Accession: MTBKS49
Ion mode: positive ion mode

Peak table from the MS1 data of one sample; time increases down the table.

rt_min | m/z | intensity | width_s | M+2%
0.74 | 597.295 | 6.8e1 | 3 | -
0.74 | 696.779 | 6.7e1 | 3 | -
0.74 | 752.747 | 6.7e1 | 4 | -
0.74 | 767.756 | 6.1e1 | 2 | -
0.74 | 805.740 | 5.6e1 | 2 | -
0.74 | 633.805 | 5.6e1 | 3 | -
0.74 | 970.686 | 5.5e1 | 3 | -
0.74 | 801.743 | 5.4e1 | 4 | -
0.74 | 229.893 | 5.1e1 | 5 | -
0.74 | 524.824 | 4.9e1 | 3 | -
0.74 | 657.783 | 4.9e1 | 3 | -
0.74 | 747.757 | 4.8e1 | 4 | -
0.74 | 716.763 | 4.6e1 | 3 | -
0.74 | 561.819 | 4.5e1 | 3 | -
0.74 | 348.867 | 1.5e2 | 6 | -
0.74 | 686.803 | 1.4e2 | 5 | -
0.74 | 398.904 | 1.4e2 | 5 | -
0.74 | 662.788 | 1.4e2 | 4 | -
0.74 | 661.776 | 1.3e2 | 3 | -
0.74 | 653.784 | 1.3e2 | 5 | -
0.74 | 654.793 | 1.2e2 | 3 | -
0.74 | 688.800 | 1.2e2 | 4 | -
0.74 | 557.850 | 1.1e2 | 4 | -
0.74 | 783.741 | 1.0e2 | 4 | -
0.74 | 110.263 | 9.5e1 | 4 | -
0.74 | 834.734 | 9.1e1 | 4 | -
0.74 | 840.734 | 9.1e1 | 2 | -
0.74 | 532.823 | 9.0e1 | 3 | -
0.74 | 541.829 | 8.6e1 | 4 | -
0.74 | 711.772 | 8.5e1 | 4 | -
0.74 | 775.749 | 8.5e1 | 3 | -
0.74 | 835.732 | 8.4e1 | 4 | -
0.74 | 736.760 | 8.2e1 | 3 | -
0.74 | 714.760 | 7.7e1 | 3 | -
0.74 | 145.020 | 7.7e1 | 6 | -
0.74 | 589.310 | 7.4e1 | 3 | -
0.74 | 622.799 | 7.4e1 | 4 | -
0.74 | 712.771 | 7.2e1 | 4 | -
0.74 | 399.904 | 7.2e1 | 2 | -
0.74 | 401.861 | 7.0e1 | 4 | -
0.74 | 816.743 | 7.0e1 | 5 | -
0.74 | 820.743 | 6.6e1 | 4 | -
0.74 | 964.684 | 6.6e1 | 3 | -
0.74 | 639.802 | 6.5e1 | 3 | -
0.74 | 598.310 | 6.4e1 | 3 | -
0.74 | 483.830 | 6.2e1 | 3 | -
0.74 | 764.744 | 6.0e1 | 3 | -
0.74 | 839.726 | 5.9e1 | 3 | -
0.74 | 362.885 | 5.8e1 | 5 | -
0.74 | 638.799 | 5.5e1 | 3 | -
0.74 | 314.919 | 5.2e1 | 4 | -
0.74 | 258.998 | 5.1e1 | 4 | -
0.74 | 143.999 | 5.0e1 | 6 | -
0.74 | 427.897 | 4.5e1 | 4 | -
0.74 | 300.903 | 4.3e1 | 4 | -
0.75 | 215.270 | 1.3e2 | 4 | -
0.75 | 114.990 | 1.1e2 | 6 | -
0.75 | 671.797 | 1.0e2 | 3 | -
0.75 | 832.733 | 1.0e2 | 5 | -
0.75 | 232.929 | 8.6e1 | 4 | -
0.75 | 738.751 | 8.3e1 | 3 | -
0.75 | 669.760 | 7.9e1 | 5 | -
0.75 | 850.716 | 7.7e1 | 5 | -
0.75 | 426.895 | 7.6e1 | 5 | -
0.75 | 713.753 | 7.0e1 | 6 | -
0.75 | 409.849 | 6.5e1 | 4 | -
0.75 | 467.846 | 5.9e1 | 5 | -
0.75 | 129.981 | 5.5e1 | 6 | -
0.75 | 1018.666 | 5.1e1 | 5 | -
0.75 | 584.803 | 4.6e1 | 5 | -
0.75 | 954.677 | 4.5e1 | 5 | -
0.76 | 726.749 | 1.5e2 | 4 | -
0.76 | 130.968 | 1.5e2 | 6 | -
0.76 | 787.735 | 9.6e1 | 4 | -
0.76 | 110.318 | 8.5e1 | 4 | -
0.76 | 583.798 | 6.2e1 | 4 | -
0.76 | 940.685 | 5.2e1 | 3 | -
0.76 | 102.972 | 4.6e1 | 5 | -
0.77 | 535.799 | 7.6e1 | 2 | -
0.77 | 942.672 | 5.9e1 | 3 | -
0.80 | 1071.561 | 8.8e1 | 3 | -
0.80 | 1039.576 | 8.0e1 | 3 | -
0.81 | 1081.544 | 7.6e1 | 4 | -
0.82 | 956.591 | 1.4e2 | 3 | -
0.82 | 1158.500 | 1.3e2 | 3 | -
0.82 | 934.599 | 1.1e2 | 3 | -
0.82 | 1120.533 | 1.0e2 | 3 | -
0.82 | 958.585 | 9.8e1 | 4 | -
0.82 | 535.781 | 9.5e1 | 4 | -
0.82 | 918.615 | 9.0e1 | 4 | -
0.82 | 1142.540 | 8.3e1 | 4 | -
0.82 | 675.715 | 7.0e1 | 3 | -
0.83 | 653.719 | 1.5e2 | 3 | -
0.83 | 893.610 | 1.2e2 | 3 | -
0.83 | 303.853 | 1.1e2 | 4 | -
0.83 | 732.690 | 8.2e1 | 3 | -
0.84 | 477.737 | 5.5e1 | 4 | -
0.84 | 185.030 | 4.6e1 | 3 | -
0.85 | 382.963 | 1.4e2 | 5 | -
0.85 | 584.862 | 7.8e1 | 4 | -
0.85 | 120.066 | 6.3e1 | 9 | -
0.85 | 526.822 | 6.1e1 | 4 | -
0.85 | 297.083 | 5.4e1 | 3 | -
0.85 | 578.689 | 4.3e1 | 4 | -
0.85 | 104.408 | 3.5e1 | 3 | -
0.85 | 105.111 | 1.2e2 | 8 | -
0.85 | 483.914 | 1.0e2 | 4 | -
0.85 | 282.015 | 8.5e1 | 4 | -
0.85 | 425.868 | 6.1e1 | 4 | -
0.85 | 102.056 | 5.6e1 | 7 | -
0.85 | 104.356 | 4.6e1 | 3 | -
0.85 | 793.702 | 4.6e1 | 2 | -
0.85 | 203.054 | 4.5e1 | 5 | -
0.85 | 186.010 | 4.1e1 | 2 | -
0.85 | 387.913 | 3.5e1 | 3 | -
0.89 | 297.080 | 7.1e1 | 4 | -
0.90 | 265.021 | 6.4e1 | 5 | -
0.90 | 566.999 | 4.4e1 | 2 | -
0.90 | 647.971 | 4.1e1 | 5 | -
0.91 | 427.075 | 1.1e2 | 7 | -
0.91 | 466.051 | 7.3e1 | 3 | -
0.91 | 517.004 | 7.0e1 | 4 | -
0.91 | 786.186 | 6.5e1 | 2 | -
0.91 | 265.018 | 5.7e1 | 8 | -
0.91 | 428.081 | 5.5e1 | 3 | -
0.91 | 411.097 | 5.0e1 | 2 | -
0.91 | 264.022 | 4.7e1 | 4 | -
0.91 | 101.953 | 4.2e1 | 4 | -
0.91 | 646.095 | 3.6e1 | 3 | -
0.92 | 652.231 | 9.3e1 | 6 | -
0.92 | 679.057 | 4.9e1 | 3 | -
0.92 | 134.046 | 3.6e1 | 9 | -
0.93 | 515.966 | 8.0e1 | 5 | -
0.93 | 141.020 | 3.8e1 | 3 | -
0.93 | 244.094 | 3.6e1 | 2 | -
0.94 | 346.044 | 1.1e2 | 4 | -
0.94 | 247.045 | 5.8e1 | 5 | -
0.94 | 249.035 | 4.5e1 | 6 | -
0.95 | 306.998 | 1.0e2 | 2 | -
0.95 | 247.041 | 6.6e1 | 7 | -
0.95 | 514.964 | 4.9e1 | 4 | -
0.96 | 118.086 | 1.3e2 | 3 | -
0.96 | 177.046 | 8.0e1 | 11 | -
0.96 | 323.070 | 5.0e1 | 5 | -
0.96 | 179.050 | 4.2e1 | 4 | -
0.96 | 479.028 | 6.9e1 | 5 | -
0.96 | 499.113 | 6.8e1 | 4 | -
0.96 | 677.141 | 5.6e1 | 8 | -
0.96 | 616.040 | 4.6e1 | 4 | -
0.96 | 147.935 | 3.8e1 | 10 | -
0.97 | 533.068 | 9.3e1 | 12 | -
0.97 | 838.094 | 5.6e1 | 3 | -
0.97 | 244.090 | 5.3e1 | 4 | -
0.97 | 822.093 | 4.5e1 | 5 | -
0.97 | 127.038 | 4.5e1 | 7 | -
0.97 | 478.001 | 4.5e1 | 4 | -
0.97 | 279.039 | 4.4e1 | 6 | -
0.97 | 145.049 | 3.7e1 | 8 | -
0.97 | 638.208 | 3.7e1 | 6 | -
0.98 | 116.071 | 1.3e2 | 7 | -
0.98 | 337.088 | 1.3e2 | 7 | -
0.98 | 358.101 | 1.3e2 | 4 | -
0.98 | 377.047 | 8.5e1 | 5 | -
0.98 | 332.135 | 7.7e1 | 3 | -
0.98 | 786.176 | 6.6e1 | 5 | -
0.98 | 256.082 | 6.3e1 | 4 | -
0.98 | 464.038 | 6.0e1 | 6 | -
0.98 | 362.093 | 5.0e1 | 7 | -
0.98 | 460.030 | 4.9e1 | 7 | -
0.98 | 141.016 | 4.8e1 | 3 | -
0.98 | 463.050 | 4.5e1 | 4 | -
0.98 | 127.041 | 4.0e1 | 10 | -
0.98 | 146.064 | 4.0e1 | 6 | -
0.98 | 411.090 | 4.0e1 | 3 | -
0.98 | 659.072 | 3.7e1 | 2 | -
0.98 | 840.094 | 3.6e1 | 3 | -
0.98 | 803.161 | 3.5e1 | 4 | -
0.99 | 281.053 | 6.3e1 | 14 | -
0.99 | 493.976 | 6.3e1 | 5 | -
0.99 | 124.040 | 5.7e1 | 4 | -
0.99 | 535.062 | 4.4e1 | 10 | -
0.99 | 445.058 | 4.4e1 | 5 | -
0.99 | 664.122 | 4.0e1 | 4 | -
0.99 | 497.018 | 3.6e1 | 5 | -
1.00 | 499.106 | 4.8e1 | 3 | -
1.01 | 230.989 | 1.1e2 | 12 | -
1.04 | 203.971 | 5.6e1 | 7 | -
1.04 | 233.972 | 5.6e1 | 2 | -
1.05 | 160.950 | 7.5e1 | 8 | -
1.05 | 306.997 | 5.4e1 | 6 | -
1.05 | 289.979 | 3.5e1 | 8 | -
1.06 | 201.975 | 1.2e2 | 11 | -
1.07 | 142.972 | 4.3e1 | 5 | -
1.08 | 229.974 | 8.5e1 | 4 | -
1.08 | 271.973 | 6.8e1 | 6 | -
1.08 | 364.969 | 3.7e1 | 8 | -
1.09 | 273.976 | 3.6e1 | 5 | -
1.11 | 154.969 | 4.5e1 | 9 | -
1.11 | 277.977 | 3.8e1 | 7 | -
1.12 | 148.059 | 3.6e1 | 6 | -
